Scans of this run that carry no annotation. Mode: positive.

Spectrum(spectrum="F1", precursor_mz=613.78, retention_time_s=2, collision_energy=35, peak_list={397.9890: 100})

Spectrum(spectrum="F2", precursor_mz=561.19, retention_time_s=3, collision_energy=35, peak_list={484.3078: 100})

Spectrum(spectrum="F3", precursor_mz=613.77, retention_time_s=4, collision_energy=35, peak_list={317.9062: 100, 562.5942: 91})

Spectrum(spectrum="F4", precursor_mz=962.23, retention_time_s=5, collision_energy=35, peak_list={369.0006: 100})

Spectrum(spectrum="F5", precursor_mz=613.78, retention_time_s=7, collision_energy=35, peak_list={540.1202: 100})

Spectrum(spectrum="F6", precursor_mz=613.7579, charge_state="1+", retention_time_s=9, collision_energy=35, peak_list={561.4283: 100})

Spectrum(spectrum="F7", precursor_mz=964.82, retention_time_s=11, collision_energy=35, peak_list={595.5552: 43, 784.5240: 100})

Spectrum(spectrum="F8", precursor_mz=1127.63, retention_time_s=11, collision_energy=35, peak_list={387.5824: 100, 567.7400: 66})

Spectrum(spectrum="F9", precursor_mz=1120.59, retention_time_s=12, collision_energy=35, peak_list={1010.6575: 100})

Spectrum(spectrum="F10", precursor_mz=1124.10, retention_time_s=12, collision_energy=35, peak_list={517.0939: 100, 671.4084: 87})

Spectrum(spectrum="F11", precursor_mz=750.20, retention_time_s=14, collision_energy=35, peak_list={546.3163: 100})

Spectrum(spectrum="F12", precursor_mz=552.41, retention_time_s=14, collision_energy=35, peak_list={358.3214: 100})

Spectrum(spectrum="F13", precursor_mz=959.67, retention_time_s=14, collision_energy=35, peak_list={332.4849: 100})

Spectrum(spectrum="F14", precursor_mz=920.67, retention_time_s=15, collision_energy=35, peak_list={441.3969: 100, 733.6921: 38})

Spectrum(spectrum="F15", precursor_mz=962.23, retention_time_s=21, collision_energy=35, peak_list={254.8198: 100, 488.1186: 41})

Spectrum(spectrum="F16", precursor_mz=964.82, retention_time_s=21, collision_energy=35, peak_list={848.4778: 100})

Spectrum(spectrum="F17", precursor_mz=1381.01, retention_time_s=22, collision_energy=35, peak_list={553.7137: 100, 674.9215: 91, 696.3156: 54, 1146.7397: 40})

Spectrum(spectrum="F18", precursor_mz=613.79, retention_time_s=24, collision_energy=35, peak_list={272.6477: 100})

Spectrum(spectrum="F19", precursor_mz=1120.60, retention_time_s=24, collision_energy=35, peak_list={806.2208: 100, 943.2788: 64})

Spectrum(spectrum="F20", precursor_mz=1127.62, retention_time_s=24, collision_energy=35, peak_list={941.3542: 100})

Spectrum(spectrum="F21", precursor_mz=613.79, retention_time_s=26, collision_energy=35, peak_list={306.4237: 100})

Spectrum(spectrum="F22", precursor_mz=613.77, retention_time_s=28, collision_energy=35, peak_list={180.1301: 67, 239.4982: 10, 277.3513: 35, 587.8550: 100})

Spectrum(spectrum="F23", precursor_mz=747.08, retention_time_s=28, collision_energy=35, peak_list={323.4055: 100})

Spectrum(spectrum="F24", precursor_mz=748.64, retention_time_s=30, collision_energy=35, peak_list={639.7202: 100})

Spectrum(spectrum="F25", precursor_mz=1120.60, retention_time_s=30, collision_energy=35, peak_list={341.6328: 85, 819.5940: 100})

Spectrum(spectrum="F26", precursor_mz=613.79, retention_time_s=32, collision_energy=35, peak_list={328.8828: 46, 589.9593: 100})

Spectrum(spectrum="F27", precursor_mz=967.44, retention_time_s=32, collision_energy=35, peak_list={794.4584: 100})

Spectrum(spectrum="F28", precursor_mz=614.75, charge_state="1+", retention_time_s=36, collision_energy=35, peak_list={341.6041: 100})

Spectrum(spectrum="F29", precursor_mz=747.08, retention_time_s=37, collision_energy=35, peak_list={647.3220: 100})

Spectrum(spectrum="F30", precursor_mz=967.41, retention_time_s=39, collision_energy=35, peak_list={889.9095: 100})

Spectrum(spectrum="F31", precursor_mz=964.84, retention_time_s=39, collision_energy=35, peak_list={277.8745: 100})

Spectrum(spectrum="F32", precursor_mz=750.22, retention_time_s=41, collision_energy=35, peak_list={223.8446: 100, 307.0593: 36, 321.9836: 39, 376.9465: 68})

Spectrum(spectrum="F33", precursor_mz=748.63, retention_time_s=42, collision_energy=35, peak_list={633.6449: 100})

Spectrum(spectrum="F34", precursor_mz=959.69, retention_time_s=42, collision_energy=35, peak_list={451.7305: 100})

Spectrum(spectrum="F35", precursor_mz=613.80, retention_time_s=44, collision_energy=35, peak_list={308.1126: 100, 496.2155: 30})

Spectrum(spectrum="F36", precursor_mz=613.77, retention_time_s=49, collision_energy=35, peak_list={228.5784: 91, 299.9308: 100})

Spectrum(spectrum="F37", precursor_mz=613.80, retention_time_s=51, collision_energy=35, peak_list={391.0096: 100})

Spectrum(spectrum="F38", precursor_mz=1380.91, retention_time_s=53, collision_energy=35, peak_list={744.2242: 100, 1122.5624: 71})

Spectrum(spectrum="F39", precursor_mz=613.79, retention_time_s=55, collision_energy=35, peak_list={311.9219: 61, 461.6069: 55, 546.4711: 100})

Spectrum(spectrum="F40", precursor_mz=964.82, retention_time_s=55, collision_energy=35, peak_list={259.6428: 100})

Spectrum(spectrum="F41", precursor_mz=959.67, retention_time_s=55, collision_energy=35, peak_list={293.8772: 90, 397.4387: 40, 481.8510: 100})

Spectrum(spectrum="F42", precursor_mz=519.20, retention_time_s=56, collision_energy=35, peak_list={380.2797: 100})

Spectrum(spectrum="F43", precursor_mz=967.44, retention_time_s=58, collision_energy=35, peak_list={457.7300: 87, 571.8886: 100})

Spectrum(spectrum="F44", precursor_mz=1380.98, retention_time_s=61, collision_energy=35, peak_list={495.4115: 72, 1111.0798: 100})

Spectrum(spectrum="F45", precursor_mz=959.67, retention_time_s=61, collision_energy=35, peak_list={403.5654: 100})

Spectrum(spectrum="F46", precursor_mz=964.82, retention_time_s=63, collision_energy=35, peak_list={397.3829: 100, 497.1817: 24, 648.7201: 78})

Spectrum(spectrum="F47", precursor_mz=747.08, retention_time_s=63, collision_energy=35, peak_list={212.3999: 70, 493.1892: 83, 609.2288: 100})

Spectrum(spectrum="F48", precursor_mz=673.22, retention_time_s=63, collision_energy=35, peak_list={330.4424: 100})

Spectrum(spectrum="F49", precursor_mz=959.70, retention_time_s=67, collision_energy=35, peak_list={295.7367: 100, 598.5164: 71, 725.7009: 56})

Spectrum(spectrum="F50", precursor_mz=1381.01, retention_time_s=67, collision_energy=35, peak_list={631.8457: 55, 634.6512: 52, 859.3217: 100, 1375.5588: 32})

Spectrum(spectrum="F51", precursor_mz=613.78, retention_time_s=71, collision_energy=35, peak_list={348.9011: 100, 367.8842: 18})

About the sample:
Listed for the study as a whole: food metagenome, blank sample
MS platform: LTQ-FT (Thermo Fisher Scientific)
Sample: food: Cheese (Parmesan); organism: food metagenome
Data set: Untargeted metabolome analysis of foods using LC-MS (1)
